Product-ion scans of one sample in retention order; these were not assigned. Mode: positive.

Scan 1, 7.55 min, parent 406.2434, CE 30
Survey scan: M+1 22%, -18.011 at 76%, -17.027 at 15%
192.2912 82
165.1821 100
82.0621 91
70.0277 84
60.6518 82

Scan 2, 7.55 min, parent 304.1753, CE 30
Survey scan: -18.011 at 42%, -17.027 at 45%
241.4783 100
184.3601 96
164.9063 94
89.0331 77

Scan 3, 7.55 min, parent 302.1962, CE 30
280.6026 92
256.2473 100
58.5345 93
55.7940 83

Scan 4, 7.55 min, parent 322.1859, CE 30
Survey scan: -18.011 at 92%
132.6781 100
70.1807 79
57.0333 89
52.5580 80

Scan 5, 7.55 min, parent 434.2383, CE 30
343.2437 95
65.9550 100
62.7607 72
56.4639 82
52.2140 74

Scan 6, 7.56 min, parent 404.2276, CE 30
223.3887 77
112.0018 80
103.7445 90
88.1117 100
68.1778 80
60.8202 98
52.6166 73
50.9075 78

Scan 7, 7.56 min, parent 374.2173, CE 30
262.3791 97
216.4639 94
69.0732 100

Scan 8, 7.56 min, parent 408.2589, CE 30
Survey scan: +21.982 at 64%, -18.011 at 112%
173.2170 87
97.2304 76
83.0026 79
55.3359 100
53.4071 89
53.2862 87

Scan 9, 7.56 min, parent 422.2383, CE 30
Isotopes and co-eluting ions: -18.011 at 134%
100.0953 81
94.1775 90
74.8804 100

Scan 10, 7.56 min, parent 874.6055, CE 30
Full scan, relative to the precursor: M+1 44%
580.5152 9
377.4479 8
268.3069 8
184.0736 100

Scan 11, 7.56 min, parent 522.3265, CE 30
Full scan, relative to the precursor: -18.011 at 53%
473.8179 79
277.7797 87
252.1873 87
182.2189 100

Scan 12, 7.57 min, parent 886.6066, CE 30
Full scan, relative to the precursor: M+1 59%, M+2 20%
828.5537 4
185.0761 2
184.0732 100
125.0003 1

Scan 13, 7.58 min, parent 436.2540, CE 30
380.1347 45
264.0984 45
149.0237 100
99.0438 54
81.0902 43

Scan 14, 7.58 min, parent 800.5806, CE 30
742.4482 4
741.4461 25
618.4570 13
617.4541 100
595.4723 12
538.0715 1
524.3200 1
487.2185 3
439.2255 1
311.2580 6
184.0734 21
146.9816 65
131.0851 1
121.1009 1
107.0855 2
95.0856 2
93.0700 2
86.0963 21

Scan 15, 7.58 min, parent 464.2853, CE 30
423.5287 100
199.3257 77

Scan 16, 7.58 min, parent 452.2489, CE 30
389.5657 81
195.5872 89
152.2775 88
142.0969 74
135.7034 91
128.2413 81
124.4364 83
110.6858 78
107.4121 100
72.5762 85
67.9205 85

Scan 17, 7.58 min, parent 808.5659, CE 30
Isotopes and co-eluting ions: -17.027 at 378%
196.0153 7
187.0818 7
186.0776 33
185.0771 21
184.0732 100

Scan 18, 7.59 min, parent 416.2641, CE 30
406.9148 87
319.0641 88
88.1121 95
56.0740 100

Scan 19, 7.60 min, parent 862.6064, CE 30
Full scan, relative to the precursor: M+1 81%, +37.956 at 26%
622.4319 8
330.8011 11
200.9227 10
184.0733 100
176.2117 9
149.1212 9

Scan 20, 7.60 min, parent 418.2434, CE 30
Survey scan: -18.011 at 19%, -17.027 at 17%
188.5852 92
184.9353 100
109.1175 89
60.0211 92

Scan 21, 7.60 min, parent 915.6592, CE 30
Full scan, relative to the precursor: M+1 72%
753.5917 49
184.0747 100
168.4264 42
154.9094 44
152.3158 42

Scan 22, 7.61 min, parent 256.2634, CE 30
256.2623 100
215.1209 18
206.9185 24
96.0659 17
95.8859 19

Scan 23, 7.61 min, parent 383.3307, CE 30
383.3306 100
121.8281 28
112.1339 29
105.2671 26
96.0643 26
93.3346 27
59.2631 27

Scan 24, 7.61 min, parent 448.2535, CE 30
400.3430 63
202.6503 58
88.1120 100
69.1092 64
59.5083 56

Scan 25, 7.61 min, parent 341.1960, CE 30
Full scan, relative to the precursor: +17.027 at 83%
186.2181 100
182.8224 83
169.0865 97
106.4484 89
96.2454 81
91.2186 82

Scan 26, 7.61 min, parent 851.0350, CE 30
792.4646 10
791.4614 18
668.4728 48
667.4695 100
646.4893 3
645.4885 4
489.2363 3
487.2220 2
361.2724 1
359.2567 1
203.1802 1
184.0732 3
147.9851 1
146.9816 60
145.1015 1
133.1012 1
131.0855 2
121.1006 2
119.0849 3
117.0698 1
107.0852 1
105.0693 2
95.0852 2
93.0696 2
91.0540 3

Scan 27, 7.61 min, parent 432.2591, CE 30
151.0598 89
137.7671 89
109.9821 86
74.2385 100
67.4055 94
67.1584 95

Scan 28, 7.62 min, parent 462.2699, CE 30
372.0691 93
78.6733 86
76.1689 100
56.6322 84

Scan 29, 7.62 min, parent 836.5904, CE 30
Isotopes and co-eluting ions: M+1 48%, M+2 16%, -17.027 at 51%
778.5381 4
405.4479 2
396.4057 2
185.0773 2
184.0732 100
158.0421 2
139.0860 2
139.0049 2
124.9997 2
94.0853 2

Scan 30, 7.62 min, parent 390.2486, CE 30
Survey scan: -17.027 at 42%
154.8011 14
149.0233 100
141.8656 16
135.8829 14
107.0980 16
62.9960 14

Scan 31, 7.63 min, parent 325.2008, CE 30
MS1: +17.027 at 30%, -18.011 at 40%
191.0995 92
185.0148 94
170.0156 100
123.0797 86
75.9278 85

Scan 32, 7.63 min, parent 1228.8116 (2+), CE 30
2414.0598 6
1568.8265 6
896.9032 6
850.5355 12
800.5114 7
791.4651 11
741.4534 6
667.4698 27
617.4559 8
526.3295 6
524.3156 16
236.5864 5
211.9754 6
210.5079 5
184.0731 100

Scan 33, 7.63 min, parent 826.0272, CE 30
771.1840 3
767.4634 6
667.4680 4
643.4718 20
621.4799 3
620.7396 2
618.4559 3
379.8661 2
320.2387 3
184.0732 100
184.0525 6
146.9818 23
97.8592 2

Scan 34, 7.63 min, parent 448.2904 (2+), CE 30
807.2610 100
243.1284 89
108.8362 85
106.1359 87

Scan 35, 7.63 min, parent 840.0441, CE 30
791.4572 5
780.4501 5
668.4758 8
667.4677 17
657.4711 4
656.4702 17
526.3300 9
524.3134 7
185.0766 6
184.0732 100
146.9816 25
125.0000 4
120.9395 2
115.9301 2
108.8570 2
94.0073 2

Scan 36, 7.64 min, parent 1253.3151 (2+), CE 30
2348.9189 8
851.5407 15
850.5394 12
792.4667 8
791.4690 11
668.4775 20
667.4706 29
526.3300 11
524.3203 18
228.7409 7
184.0731 100
177.1572 6

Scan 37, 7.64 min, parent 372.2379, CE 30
302.2605 100
254.8336 93
212.1169 98
155.0027 89

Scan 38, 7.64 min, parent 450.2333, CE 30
225.2581 100
101.8977 97
95.1192 100
85.4045 92
61.3834 97
55.2068 100

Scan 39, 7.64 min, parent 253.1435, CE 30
196.0294 100
119.0854 82

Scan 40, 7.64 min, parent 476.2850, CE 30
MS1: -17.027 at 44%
282.8278 98
167.3458 81
93.3478 77
85.6880 88
67.5849 100
67.5480 93

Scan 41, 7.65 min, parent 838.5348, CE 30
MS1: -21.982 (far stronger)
779.4642 16
667.4626 7
656.4747 11
655.4704 100
415.9517 5
381.3801 7
380.1335 7
185.0773 12
184.0732 99
148.8137 6
146.9814 49

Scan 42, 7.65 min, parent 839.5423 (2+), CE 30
900.5050 3
851.5486 5
850.5369 10
839.5424 9
791.4656 9
780.4681 8
680.8026 3
668.4773 11
667.4696 28
656.4745 26
655.4658 4
575.9950 3
527.3378 4
526.3318 9
524.3129 7
341.9414 3
204.9022 3
185.0766 4
184.0732 100

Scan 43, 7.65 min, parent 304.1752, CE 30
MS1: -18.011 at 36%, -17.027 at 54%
213.9102 92
169.0872 92
149.9523 87
110.8550 100
103.9692 90

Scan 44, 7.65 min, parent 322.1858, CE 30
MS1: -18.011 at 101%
221.6867 72
170.0808 75
56.7845 100
54.8038 80

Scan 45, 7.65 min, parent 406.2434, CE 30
245.9501 79
206.0932 100
72.9057 80

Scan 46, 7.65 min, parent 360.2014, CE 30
149.4556 100
135.8053 91
133.9289 84
77.7303 89
51.9782 89

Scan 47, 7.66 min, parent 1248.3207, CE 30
710.5219 20
184.0734 100
163.1385 26

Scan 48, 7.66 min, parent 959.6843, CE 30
455.9195 11
411.8341 10
188.0103 9
184.0731 100
182.8858 11
161.0632 10

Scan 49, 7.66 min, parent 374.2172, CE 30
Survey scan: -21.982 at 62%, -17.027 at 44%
244.2103 76
206.3963 75
204.1411 72
115.5721 76
110.1905 80
104.5566 100
100.3113 75
59.5683 68
54.9972 90

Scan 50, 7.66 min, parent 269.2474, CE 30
175.9355 96
121.1026 83
92.9619 100
56.0832 80
54.0334 88

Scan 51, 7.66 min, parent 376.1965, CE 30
204.3999 95
201.7930 100
196.3235 93
130.6770 96
122.2935 93
106.0465 83
96.1469 89
94.2254 88
70.5783 90
58.8339 87

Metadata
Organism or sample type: Caenorhabditis elegans
MS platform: Thermo Orbitrap ID-X Tribrid
Sample: method: positive mode lipidomics, C18; material: whole worms (day 1 adults); medium: NGM plates with OP50, 51 mM NaCl; time: day 1 adult; genotype: wild type; sample source: C.Elegans tissue
Project: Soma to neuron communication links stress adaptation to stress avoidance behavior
